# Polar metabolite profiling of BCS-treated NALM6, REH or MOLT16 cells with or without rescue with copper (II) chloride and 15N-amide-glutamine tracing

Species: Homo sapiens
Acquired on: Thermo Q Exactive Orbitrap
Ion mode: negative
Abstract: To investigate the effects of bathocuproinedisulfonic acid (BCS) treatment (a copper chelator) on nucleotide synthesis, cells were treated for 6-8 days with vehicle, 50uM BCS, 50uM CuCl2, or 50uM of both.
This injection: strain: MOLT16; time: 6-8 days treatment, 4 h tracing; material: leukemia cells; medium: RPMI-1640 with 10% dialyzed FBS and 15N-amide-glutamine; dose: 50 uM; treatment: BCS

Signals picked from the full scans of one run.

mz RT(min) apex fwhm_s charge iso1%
376.021 10.82 1.0e6 13 - -
361.023 10.82 8.8e5 12 1 13
349.023 10.82 8.7e5 15 1 9
578.961 10.82 8.5e5 14 1 21
319.012 10.82 7.7e5 6 1 7
362.006 10.82 6.4e5 6 - -
369.032 10.82 5.7e5 7 - -
198.987 10.82 4.6e5 15 - -
446.051 10.82 3.0e5 9 - -
365.053 10.82 2.8e5 9 - -
348.027 10.82 2.3e5 10 - -
428.990 10.82 1.8e5 9 - -
407.084 10.82 1.7e5 5 - -
397.032 10.82 1.6e5 9 - -
201.039 10.82 1.6e5 10 - -
123.010 10.82 1.5e5 28 - -
229.036 10.82 1.4e5 4 - -
318.016 10.82 1.3e5 6 - -
379.966 10.82 1.3e5 24 - -
355.016 10.82 1.3e5 3 - -
96.970 10.84 1.3e6 53 - -
192.053 10.84 8.8e5 13 - -
83.025 10.84 7.5e5 4 - -
289.034 10.84 7.1e5 14 1 11
98.025 10.84 5.9e5 12 - -
109.042 10.84 5.1e5 7 - -
273.074 10.84 3.5e5 4 1 6
86.025 10.84 3.4e5 21 - -
114.021 10.84 3.3e5 13 - -
155.001 10.84 3.2e5 15 - -
78.959 10.84 2.9e5 12 - -
99.020 10.84 2.8e5 6 - -
345.058 10.84 2.5e5 12 - -
116.037 10.84 2.4e5 94 - -
125.037 10.84 2.4e5 4 - -
111.022 10.84 2.4e5 16 - -
236.042 10.84 2.2e5 10 - -
96.009 10.84 2.1e5 6 - -
119.000 10.84 2.0e5 6 - -
350.074 10.84 1.9e5 16 1 15
84.009 10.84 1.9e5 7 - -
130.016 10.84 1.7e5 12 - -
243.063 10.84 1.6e5 8 - -
193.036 10.84 1.5e5 16 - -
356.063 10.84 1.5e5 10 1 13
112.006 10.84 1.4e5 19 - -
154.949 10.84 1.4e5 22 - -
121.042 10.84 1.3e5 15 - -
170.995 10.86 2.0e6 10 - -
83.014 10.86 1.4e6 6 - -
88.988 10.86 1.1e6 6 - -
76.970 10.86 9.3e5 357 - -
106.997 10.86 8.4e5 6 - -
95.980 10.86 6.9e5 35 1 12
100.041 10.86 6.0e5 61 - -
71.014 10.86 5.3e5 10 - -
116.985 10.86 5.2e5 7 - -
351.021 10.86 2.7e5 6 - -
73.030 10.86 2.4e5 13 - -
307.031 10.86 2.1e5 3 - -
98.967 10.86 1.9e5 13 - -
385.027 10.86 1.8e5 7 - -
188.983 10.86 1.8e5 4 - -
337.042 10.86 1.7e5 10 - -
81.046 10.86 1.4e5 19 - -
359.007 10.89 3.4e5 10 - -
206.032 10.89 2.3e5 12 - -
424.055 10.89 1.6e5 16 - -
139.025 10.89 1.3e5 10 - -
321.047 10.91 6.7e5 9 - -
381.032 10.91 2.9e5 12 - -
141.021 10.91 2.1e5 19 - -
136.042 10.91 2.1e5 85 - -
153.032 10.91 2.0e5 12 - -
373.022 10.91 1.6e5 11 - -
193.009 10.91 1.5e5 36 - -
134.048 10.91 1.4e5 9 - -
465.089 10.93 5.3e5 12 - -
435.079 10.93 2.7e5 24 1 17
118.016 10.94 2.9e5 15 - -
407.009 10.94 2.8e5 7 - -
166.055 10.94 2.1e5 30 - -
146.011 10.94 2.1e5 12 - -
198.005 10.94 1.6e5 27 - -
389.018 10.96 7.7e5 9 1 16
426.043 10.96 6.0e5 8 1 26
408.032 10.96 5.9e5 9 1 19
74.025 10.96 5.9e5 16 - -
149.011 10.96 1.8e5 10 - -
392.017 10.98 1.4e6 9 - -
388.022 10.98 2.3e5 7 - -
397.964 10.99 3.4e5 138 - -
365.084 10.99 2.5e5 15 1 21
237.026 10.99 2.4e5 12 - -
326.974 10.99 1.4e5 9 - -
452.050 10.99 1.3e5 9 - -
115.078 10.99 1.3e5 15 - -
208.047 11.01 3.5e5 13 - -
480.983 11.01 1.7e5 28 - -
426.982 11.01 1.6e5 8 - -
535.039 11.03 1.8e5 12 - -
135.025 11.04 1.5e6 9 - -
164.058 11.04 8.6e5 16 - -
135.024 11.04 5.4e5 9 - -
78.959 11.04 4.6e5 4 - -
112.990 11.04 4.0e5 26 - -
72.993 11.06 9.7e5 6 - -
350.042 11.06 4.5e5 41 - -
217.036 11.06 3.0e5 19 - -
352.042 11.06 2.5e5 22 - -
795.053 11.06 2.2e5 10 - -
207.094 11.06 2.1e5 7 - -
161.028 11.06 1.9e5 10 - -
201.983 11.06 1.8e5 27 - -
237.063 11.06 1.5e5 4 - -
233.012 11.06 1.5e5 11 - -
319.044 11.08 1.1e6 16 1 10
421.999 11.08 1.6e5 15 - -
279.053 11.09 9.9e5 31 - -
396.971 11.09 4.0e5 31 - -
527.067 11.09 3.7e5 15 - -
378.037 11.09 3.4e5 28 - -
155.002 11.09 3.2e5 6 - -
757.964 11.09 3.2e5 21 - -
89.007 11.09 3.2e5 18 - -
423.247 11.09 2.7e5 3 - -
273.026 11.09 2.6e5 18 - -
158.926 11.09 2.4e5 6 - -
437.007 11.09 2.2e5 32 - -
440.999 11.09 2.0e5 13 - -
281.052 11.09 1.9e5 11 - -
86.001 11.09 1.9e5 6 - -
308.052 11.09 1.5e5 10 - -
101.004 11.09 1.4e5 28 - -
256.237 11.09 1.4e5 16 - -
247.047 11.09 1.4e5 18 - -
507.981 11.11 9.4e5 14 - -
422.795 11.11 3.9e5 19 - -
396.961 11.11 2.1e6 157 - -
89.025 11.11 1.5e6 55 - -
134.049 11.11 9.8e5 22 - -
392.904 11.11 8.0e5 14 1 18
282.021 11.11 7.9e5 14 2 27
438.983 11.11 6.0e5 11 - -
78.959 11.11 5.7e5 9 - -
103.004 11.11 4.5e5 24 - -
647.006 11.11 4.2e5 9 1 43
424.056 11.11 3.2e5 9 - -
289.116 11.11 2.8e5 6 - -
516.975 11.11 2.7e5 8 1 39
368.486 11.11 2.0e5 9 - -
546.504 11.11 1.7e5 3 - -
244.962 11.11 1.7e5 7 - -
281.464 11.11 1.6e5 10 - -
549.941 11.11 1.6e5 6 - -
587.980 11.11 1.6e5 19 - -
101.005 11.11 1.4e5 29 - -
265.471 11.11 1.4e5 6 - -
307.048 11.13 1.0e6 19 - -
534.971 11.13 5.7e5 16 1 28
506.993 11.14 2.1e6 15 - -
426.021 11.14 1.9e6 16 1 12
529.955 11.14 1.5e6 15 1 15
264.474 11.14 1.4e6 13 - -
379.033 11.14 1.2e6 31 - -
157.013 11.14 8.9e5 46 - -
367.487 11.14 8.5e5 11 2 32
363.069 11.14 5.6e5 19 1 14
423.000 11.14 5.5e5 19 - -
71.014 11.14 5.1e5 19 - -
545.970 11.14 4.4e5 15 - -
423.062 11.14 3.8e5 19 - -
105.759 11.14 3.1e5 22 - -
423.259 11.14 2.9e5 13 - -
306.052 11.14 2.8e5 12 - -
278.057 11.14 2.6e5 18 - -
260.861 11.14 2.5e5 5 - -
409.044 11.14 2.3e5 4 - -
508.987 11.14 2.0e5 13 - -
117.021 11.16 1.8e6 16 - -
528.961 11.16 1.8e6 15 - -
737.979 11.16 8.5e5 13 1 24
135.022 11.16 5.3e5 10 - -
183.014 11.16 1.4e5 9 - -
172.987 11.16 1.4e5 10 - -
346.057 11.16 1.4e5 30 - -
178.993 11.16 1.4e5 12 - -
280.057 11.16 1.3e5 10 - -
303.036 11.18 3.5e5 17 - -
422.994 11.18 8.9e5 22 - -
332.063 11.18 3.1e5 21 - -
276.988 11.18 2.9e5 36 - -
965.986 11.18 2.4e5 15 - -
228.985 11.18 2.3e5 13 - -
362.994 11.18 2.0e5 19 - -
135.051 11.18 1.9e5 7 - -
264.976 11.18 1.9e5 6 - -
266.052 11.18 1.7e5 9 - -
217.977 11.18 1.7e5 6 - -
417.042 11.18 1.6e5 19 - -
